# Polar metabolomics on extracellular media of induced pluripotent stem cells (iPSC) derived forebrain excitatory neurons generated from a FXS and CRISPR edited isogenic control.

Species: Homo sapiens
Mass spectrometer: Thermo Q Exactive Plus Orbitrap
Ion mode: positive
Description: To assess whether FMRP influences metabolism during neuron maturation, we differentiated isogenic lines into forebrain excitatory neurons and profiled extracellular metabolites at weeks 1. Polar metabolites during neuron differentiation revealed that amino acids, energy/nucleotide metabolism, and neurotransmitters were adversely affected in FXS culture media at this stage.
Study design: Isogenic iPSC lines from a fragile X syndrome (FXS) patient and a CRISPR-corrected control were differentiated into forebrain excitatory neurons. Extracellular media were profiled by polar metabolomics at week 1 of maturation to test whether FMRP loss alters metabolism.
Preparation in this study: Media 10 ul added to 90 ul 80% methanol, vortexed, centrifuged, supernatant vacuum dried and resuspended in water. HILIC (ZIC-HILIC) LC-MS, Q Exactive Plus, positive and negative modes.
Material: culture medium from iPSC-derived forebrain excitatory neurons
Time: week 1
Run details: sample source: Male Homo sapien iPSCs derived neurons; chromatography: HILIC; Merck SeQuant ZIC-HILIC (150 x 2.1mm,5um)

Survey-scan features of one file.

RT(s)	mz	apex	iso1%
387	156.077	3.1e5	-
387	245.161	2.4e5	-
387	320.143	1.3e5	-
387	193.095	1.0e5	-
387	252.144	5.7e4	-
388	298.161	3.1e5	-
388	72.101	2.0e5	-
388	72.075	1.9e5	-
388	94.066	1.3e5	-
388	128.090	8.3e4	-
388	176.140	7.3e4	-
388	154.086	6.7e4	-
388	213.066	6.2e4	-
388	155.082	6.0e4	-
390	314.139	4.1e5	-
390	72.087	3.9e5	-
390	72.076	3.6e5	-
390	238.086	2.9e5	-
390	72.077	2.4e5	-
390	336.121	1.7e5	-
390	127.050	1.5e5	-
390	153.102	1.4e5	-
390	273.112	1.4e5	-
390	313.176	1.2e5	-
390	139.988	9.0e4	-
390	270.148	8.4e4	-
390	185.129	6.3e4	-
391	222.116	3.7e5	-
391	222.108	2.4e5	-
391	190.144	1.2e5	-
391	161.092	1.2e5	-
391	218.102	1.0e5	-
391	104.037	7.0e4	-
391	280.121	6.8e4	-
391	234.084	5.6e4	-
393	96.081	4.4e5	-
393	100.076	2.3e5	-
393	470.144	2.1e5	-
393	313.067	1.9e5	-
393	293.080	1.6e5	-
393	222.097	1.6e5	-
393	500.297	1.6e5	-
393	256.059	1.4e5	-
393	228.232	1.4e5	-
393	260.113	1.2e5	-
393	257.057	1.0e5	-
393	272.020	9.5e4	-
393	96.045	8.1e4	-
393	233.121	6.8e4	-
393	196.063	6.2e4	-
394	278.123	4.6e5	-
394	118.095	3.2e5	-
394	196.058	3.1e5	-
394	374.214	3.0e5	36
394	356.218	2.0e5	-
394	277.191	1.5e5	-
394	221.092	1.4e5	-
394	301.111	1.4e5	-
394	203.223	1.2e5	-
394	169.097	7.7e4	-
395	257.147	3.2e5	-
395	118.128	2.9e5	-
395	145.097	1.9e5	-
395	300.105	1.2e5	-
395	135.092	1.1e5	-
395	347.075	9.4e4	-
397	312.123	2.2e5	-
397	217.154	1.3e5	-
398	218.040	4.1e5	-
398	188.092	3.7e5	-
398	330.116	2.3e5	-
401	354.169	4.1e5	-
401	327.158	3.8e5	-
401	130.123	3.0e5	-
401	364.100	2.2e5	-
401	216.066	1.5e5	-
403	287.053	2.3e5	-
403	251.054	1.4e5	-
403	200.184	1.2e5	-
404	182.092	3.4e5	-
404	246.095	2.3e5	-
405	309.035	3.3e5	-
405	297.079	2.9e5	-
405	406.126	2.1e5	-
405	365.105	1.9e5	-
405	311.031	1.5e5	-
407	74.079	3.3e5	-
407	499.207	3.0e5	-
407	102.128	1.9e5	-
408	390.148	4.4e5	-
408	483.229	2.6e5	-
408	263.146	1.4e5	-
410	71.070	2.0e5	-
410	220.093	1.5e5	-
411	71.063	4.6e5	-
411	155.557	4.3e5	-
411	294.130	3.5e5	-
411	226.045	3.3e5	-
411	142.086	3.0e5	-
411	193.077	2.0e5	-
414	188.101	3.6e5	-
414	434.177	2.6e5	-
414	486.187	2.2e5	-
414	231.134	2.1e5	-
414	116.681	1.9e5	-
414	241.093	1.5e5	-
415	473.165	3.8e5	-
415	171.075	1.3e5	-
417	355.146	3.4e5	-
417	118.065	2.3e5	-
417	216.087	1.4e5	-
418	116.093	3.1e5	-
418	190.051	2.7e5	-
418	200.103	1.7e5	-
418	219.111	1.7e5	-
420	501.165	2.7e5	-
420	435.219	1.8e5	-
420	232.118	1.2e5	-
420	208.133	8.2e4	-
421	184.060	3.2e5	-
421	84.045	2.8e5	-
421	118.123	2.0e5	-
421	279.093	6.3e4	-
422	143.082	1.8e5	-
422	89.071	1.0e5	-
424	133.105	2.7e5	-
424	263.146	1.2e5	-
424	214.099	9.7e4	-
424	204.066	8.5e4	-
425	146.165	8.4e4	-
425	170.092	7.6e4	-
425	155.082	7.3e4	-
425	139.988	7.0e4	-
425	152.107	6.1e4	-
425	200.027	6.1e4	-
425	173.092	5.2e4	-
425	84.056	4.5e4	-
427	162.123	2.6e5	-
427	118.082	1.5e5	-
427	222.112	1.2e5	-
427	145.097	1.1e5	-
427	210.134	7.4e4	-
427	166.097	6.5e4	-
427	100.040	5.7e4	-
427	184.181	5.5e4	-
427	197.129	4.9e4	-
428	145.134	3.1e5	-
428	190.123	1.1e5	-
428	207.107	8.9e4	-
428	128.082	8.9e4	-
428	170.065	8.9e4	-
428	137.082	8.5e4	-
428	152.082	8.2e4	-
428	141.102	8.1e4	-
428	162.076	7.0e4	-
428	183.092	5.5e4	-
428	173.129	5.3e4	-
428	200.165	5.0e4	-
430	127.087	4.0e5	-
430	98.072	4.0e5	-
430	112.087	3.9e5	-
430	144.982	3.5e5	-
430	110.072	2.1e5	-
430	118.091	1.4e5	-
430	366.116	1.3e5	-
430	137.065	1.2e5	-
430	333.169	1.1e5	-
430	82.014	9.1e4	-
430	105.066	6.4e4	-
430	150.103	5.2e4	-
431	107.061	3.7e5	-
431	147.113	3.5e5	-
431	97.992	3.3e5	-
431	113.071	2.7e5	-
431	218.102	2.4e5	-
431	84.081	2.4e5	-
431	344.134	2.3e5	-
431	146.980	1.6e5	-
431	87.092	1.3e5	-
431	184.095	1.1e5	-
431	120.091	1.0e5	-
431	158.986	8.4e4	-
431	135.092	7.4e4	-
431	134.071	7.0e4	-
431	170.129	6.8e4	-
431	180.044	6.4e4	-
431	279.191	6.3e4	-
431	316.046	6.3e4	-
431	137.984	6.1e4	-
431	183.160	5.5e4	-
431	239.149	5.5e4	-
431	148.087	5.4e4	-
431	144.113	5.0e4	-
431	192.102	4.3e4	-
431	187.144	4.3e4	-
431	288.192	4.0e4	-
431	173.071	3.9e4	-
431	261.030	3.7e4	-
433	163.110	3.8e5	-
433	102.092	3.8e5	-
